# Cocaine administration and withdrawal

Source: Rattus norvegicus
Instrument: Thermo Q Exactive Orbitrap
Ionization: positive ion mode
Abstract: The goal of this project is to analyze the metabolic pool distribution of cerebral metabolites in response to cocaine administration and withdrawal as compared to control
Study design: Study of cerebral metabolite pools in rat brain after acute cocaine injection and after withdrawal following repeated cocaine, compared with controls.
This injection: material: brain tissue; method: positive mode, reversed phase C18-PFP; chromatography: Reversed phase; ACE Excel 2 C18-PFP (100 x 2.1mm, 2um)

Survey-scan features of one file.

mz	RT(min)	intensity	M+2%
263.9	0.56	3.3e4	-
213.1	0.56	3.2e4	-
332.7	0.56	3.1e4	-
400.6	0.57	1.0e5	-
401.8	0.57	7.9e4	-
248.0	0.57	6.9e4	-
416.6	0.57	6.3e4	-
265.1	0.57	6.2e4	-
306.6	0.57	5.9e4	-
414.5	0.57	5.2e4	-
615.4	0.57	5.1e4	-
403.5	0.57	4.7e4	-
515.6	0.57	4.4e4	-
286.7	0.57	3.8e4	-
658.0	0.57	3.7e4	-
255.2	0.57	3.6e4	-
671.0	0.57	3.2e4	-
208.7	0.57	3.2e4	-
248.9	0.58	8.6e4	-
161.1	0.58	7.6e4	-
401.3	0.58	6.9e4	-
414.9	0.58	5.5e4	-
635.1	0.58	5.2e4	-
287.9	0.58	4.3e4	-
559.0	0.58	3.9e4	-
318.6	0.58	3.8e4	-
586.0	0.58	3.5e4	-
557.9	0.58	3.4e4	-
417.5	0.58	3.1e4	-
251.1	0.58	5.7e4	-
300.9	0.58	5.4e4	-
622.2	0.58	5.3e4	-
414.0	0.58	5.2e4	-
302.9	0.58	4.9e4	-
492.9	0.58	4.5e4	-
517.3	0.58	4.5e4	-
669.6	0.58	3.6e4	-
130.2	0.58	3.4e4	-
545.2	0.58	3.4e4	-
483.1	0.58	3.2e4	-
460.4	0.58	3.2e4	-
677.6	0.58	3.2e4	-
720.2	0.58	3.1e4	-
752.2	0.58	3.1e4	-
879.3	0.58	3.1e4	-
183.1	0.59	9.8e4	-
215.2	0.59	6.6e4	-
268.9	0.59	3.3e4	-
173.0	0.59	3.3e4	-
155.0	0.60	4.7e4	-
504.9	0.60	3.5e4	-
298.3	0.60	3.5e4	-
592.8	0.61	4.0e4	-
676.6	0.61	3.4e4	-
876.2	0.61	3.2e4	-
115.2	0.61	3.1e4	-
605.6	0.61	5.5e4	-
704.0	0.61	3.3e4	-
614.6	0.62	8.6e4	-
168.3	0.62	8.5e4	-
159.1	0.62	8.3e4	-
603.8	0.62	7.9e4	-
310.9	0.62	7.7e4	-
782.6	0.62	7.7e4	-
462.8	0.62	7.6e4	-
367.9	0.62	7.5e4	-
526.8	0.62	7.4e4	-
519.8	0.62	6.8e4	-
530.7	0.62	6.8e4	-
664.6	0.62	6.0e4	-
580.9	0.62	5.7e4	-
535.8	0.62	5.5e4	-
496.8	0.62	5.2e4	-
360.8	0.62	4.8e4	-
480.7	0.62	4.5e4	-
582.9	0.62	4.4e4	-
687.5	0.62	4.4e4	-
708.0	0.62	4.2e4	-
548.8	0.62	4.2e4	-
946.3	0.62	4.1e4	-
694.7	0.62	3.9e4	-
755.6	0.62	3.8e4	-
80.3	0.62	3.3e4	-
951.9	0.62	3.1e4	-
478.7	0.62	1.5e5	-
243.0	0.62	1.5e5	-
510.7	0.62	1.4e5	-
646.6	0.62	1.4e5	-
562.7	0.62	1.3e5	-
630.7	0.62	1.2e5	-
594.6	0.62	1.2e5	-
546.7	0.62	1.1e5	-
394.8	0.62	1.1e5	-
442.8	0.62	9.8e4	-
662.8	0.62	9.7e4	-
730.6	0.62	9.7e4	-
109.0	0.62	9.0e4	-
714.6	0.62	8.6e4	-
223.1	0.62	8.6e4	-
512.7	0.62	7.6e4	-
587.8	0.62	7.3e4	-
766.5	0.62	6.7e4	-
746.5	0.62	6.4e4	-
300.0	0.62	6.2e4	-
671.8	0.62	6.0e4	-
648.6	0.62	5.7e4	-
344.9	0.62	5.6e4	-
85.1	0.62	5.2e4	-
800.5	0.62	4.5e4	-
666.8	0.62	4.3e4	-
984.1	0.62	4.2e4	-
383.9	0.62	4.0e4	-
621.8	0.62	4.0e4	-
775.4	0.62	3.7e4	-
814.7	0.62	3.6e4	-
900.7	0.62	3.4e4	-
823.6	0.62	3.4e4	-
928.8	0.62	3.4e4	-
620.8	0.62	3.1e4	-
698.7	0.63	1.0e5	-
578.1	0.63	7.4e4	-
632.9	0.63	7.2e4	-
662.5	0.63	6.9e4	-
682.6	0.63	6.4e4	-
451.9	0.63	6.3e4	-
612.7	0.63	6.1e4	-
687.9	0.63	5.9e4	-
435.9	0.63	5.6e4	-
580.7	0.63	5.5e4	-
678.6	0.63	5.3e4	-
712.7	0.63	5.2e4	-
784.7	0.63	4.7e4	-
200.2	0.63	4.4e4	-
619.4	0.63	4.2e4	-
684.5	0.63	4.2e4	-
608.7	0.63	4.1e4	-
898.6	0.63	4.0e4	-
428.8	0.63	3.9e4	-
985.7	0.63	3.9e4	-
950.1	0.63	3.7e4	-
822.6	0.63	3.7e4	-
444.8	0.63	3.6e4	-
487.9	0.63	3.6e4	-
948.0	0.63	3.5e4	-
378.8	0.63	3.4e4	-
670.2	0.63	3.2e4	-
560.4	0.63	3.1e4	-
296.8	0.64	1.1e5	-
232.1	0.64	1.0e5	-
280.9	0.64	1.0e5	-
864.4	0.64	8.6e4	-
968.8	0.64	8.5e4	-
654.7	0.64	8.4e4	-
189.2	0.64	8.3e4	-
854.9	0.64	7.5e4	-
733.7	0.64	7.5e4	-
600.6	0.64	7.4e4	-
573.0	0.64	7.1e4	-
956.6	0.64	7.0e4	-
544.0	0.64	7.0e4	-
807.1	0.64	6.9e4	-
716.7	0.64	6.9e4	-
720.8	0.64	6.9e4	-
570.1	0.64	6.9e4	-
981.8	0.64	6.9e4	-
819.9	0.64	6.8e4	-
977.4	0.64	6.6e4	-
764.2	0.64	6.6e4	-
602.9	0.64	6.6e4	-
912.8	0.64	6.6e4	-
711.2	0.64	6.6e4	-
541.8	0.64	6.5e4	-
971.7	0.64	6.5e4	-
869.3	0.64	6.5e4	-
728.8	0.64	6.5e4	-
995.3	0.64	6.4e4	-
708.8	0.64	6.3e4	-
804.4	0.64	6.3e4	-
926.6	0.64	6.3e4	-
849.5	0.64	6.1e4	-
999.6	0.64	6.1e4	-
832.5	0.64	6.0e4	-
967.7	0.64	6.0e4	-
562.1	0.64	5.9e4	-
606.5	0.64	5.9e4	-
812.2	0.64	5.9e4	-
753.4	0.64	5.8e4	-
645.4	0.64	5.7e4	-
768.7	0.64	5.7e4	-
839.0	0.64	5.7e4	-
713.9	0.64	5.7e4	-
482.9	0.64	5.5e4	-
923.1	0.64	5.5e4	-
684.9	0.64	5.4e4	-
227.1	0.64	5.4e4	-
531.5	0.64	5.3e4	-
771.6	0.64	5.3e4	-
934.3	0.64	5.3e4	-
918.8	0.64	5.3e4	-
614.0	0.64	5.2e4	-
